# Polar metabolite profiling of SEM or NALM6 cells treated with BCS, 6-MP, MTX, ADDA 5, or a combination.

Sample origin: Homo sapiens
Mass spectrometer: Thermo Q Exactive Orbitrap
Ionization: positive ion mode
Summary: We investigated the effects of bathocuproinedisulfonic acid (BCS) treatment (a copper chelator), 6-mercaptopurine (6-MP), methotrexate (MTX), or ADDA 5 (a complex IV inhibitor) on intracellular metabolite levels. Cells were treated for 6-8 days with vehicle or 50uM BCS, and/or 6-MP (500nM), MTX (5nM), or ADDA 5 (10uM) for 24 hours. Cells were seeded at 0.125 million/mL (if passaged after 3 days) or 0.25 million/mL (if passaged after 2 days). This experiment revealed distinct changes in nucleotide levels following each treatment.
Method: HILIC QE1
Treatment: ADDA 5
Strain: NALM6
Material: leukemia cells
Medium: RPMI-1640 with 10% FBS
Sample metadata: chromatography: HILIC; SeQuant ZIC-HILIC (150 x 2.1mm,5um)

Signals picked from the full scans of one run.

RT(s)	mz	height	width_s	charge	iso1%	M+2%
497	332.060	9.6e4	8	-	-	-
497	332.097	9.6e4	11	-	-	-
497	298.112	9.4e4	18	-	-	-
497	312.003	9.3e4	11	-	-	-
497	199.144	7.6e4	34	-	-	-
499	329.061	7.1e5	10	-	-	-
499	194.066	6.7e5	18	-	-	-
499	382.042	6.6e5	10	-	-	-
499	293.097	5.9e5	19	-	-	-
499	210.060	5.4e5	11	-	-	-
499	389.011	4.9e5	10	-	-	-
499	248.076	4.6e5	13	-	-	-
499	291.082	4.5e5	13	-	-	-
499	234.060	4.5e5	15	-	-	-
499	266.087	4.5e5	18	-	-	-
499	230.065	4.5e5	16	-	-	-
499	351.043	4.2e5	10	-	-	-
499	146.045	3.9e5	18	-	-	-
499	192.086	3.8e5	21	-	-	-
499	316.064	3.6e5	15	-	-	-
499	264.071	3.6e5	16	-	-	-
499	129.018	3.5e5	23	-	-	-
499	236.076	3.3e5	15	-	-	-
499	370.097	3.1e5	13	-	-	-
499	230.027	3.1e5	10	-	-	-
499	199.021	2.9e5	13	-	-	-
499	399.013	2.8e5	10	-	-	-
499	384.077	2.7e5	13	-	-	-
499	304.066	2.6e5	19	-	-	-
499	257.076	2.6e5	18	-	-	-
499	345.042	2.5e5	11	-	-	-
499	334.076	2.5e5	15	-	-	-
499	238.092	2.5e5	15	-	-	-
499	318.081	2.4e5	13	-	-	-
499	391.048	2.4e5	10	-	-	-
499	259.092	2.4e5	19	-	-	-
499	352.087	2.1e5	13	-	-	-
499	153.065	2.1e5	19	-	-	-
499	430.064	2.1e5	8	-	-	-
499	276.998	2.0e5	8	-	-	-
499	319.063	2.0e5	16	-	-	-
499	340.087	1.9e5	18	-	-	-
499	250.055	1.9e5	8	-	-	-
499	267.061	1.9e5	10	-	-	-
499	366.066	1.9e5	11	-	-	-
499	365.082	1.9e5	14	-	-	-
499	237.006	1.8e5	11	-	-	-
499	395.027	1.8e5	13	-	-	-
499	127.050	1.8e5	39	-	-	-
499	435.019	1.8e5	11	-	-	-
499	413.021	1.7e5	48	-	-	-
499	261.108	1.7e5	31	-	-	-
499	348.092	1.6e5	10	-	-	-
499	366.102	1.4e5	21	-	-	-
499	111.007	1.4e5	10	-	-	-
499	273.071	1.4e5	13	-	-	-
499	320.060	1.4e5	13	-	-	-
499	363.114	1.3e5	10	-	-	-
499	354.102	1.3e5	10	-	-	-
499	126.066	1.3e5	32	-	-	-
499	124.102	1.3e5	26	-	-	-
499	274.055	1.3e5	27	-	-	-
499	271.092	1.2e5	8	-	-	-
499	314.983	1.2e5	19	-	-	-
499	252.071	1.2e5	13	-	-	-
499	344.058	1.1e5	10	-	-	-
499	378.102	1.1e5	19	-	-	-
499	478.084	9.8e4	6	-	-	-
499	170.044	9.4e4	13	-	-	-
499	124.039	9.3e4	19	-	-	-
499	394.097	8.7e4	16	-	-	-
499	356.058	8.3e4	8	-	-	-
500	276.071	7.1e5	16	-	-	-
500	227.066	5.9e5	10	-	-	-
500	178.071	5.3e5	16	-	-	-
500	394.078	4.9e5	16	-	-	-
500	197.055	4.7e5	10	-	-	-
500	324.092	4.4e5	11	-	-	-
500	393.102	4.3e5	15	-	-	-
500	165.087	4.0e5	21	-	-	-
500	386.092	3.7e5	16	-	-	-
500	306.081	3.7e5	14	-	-	-
500	483.109	3.4e5	8	-	-	-
500	146.980	3.4e5	23	-	-	-
500	88.039	2.9e5	13	-	-	-
500	447.105	2.9e5	6	-	-	-
500	303.082	2.9e5	13	-	-	-
500	164.055	2.9e5	19	-	-	-
500	337.031	2.8e5	11	-	-	-
500	216.050	2.7e5	11	-	-	-
500	339.103	2.7e5	13	-	-	-
500	350.107	2.5e5	18	-	-	-
500	176.055	2.4e5	23	-	-	-
500	222.097	2.3e5	29	-	-	-
500	113.023	2.3e5	16	-	-	-
500	209.055	2.2e5	10	-	-	-
500	214.032	2.2e5	10	-	-	-
500	381.113	2.1e5	13	-	-	-
500	361.085	2.1e5	16	-	-	-
500	258.060	2.0e5	16	-	-	-
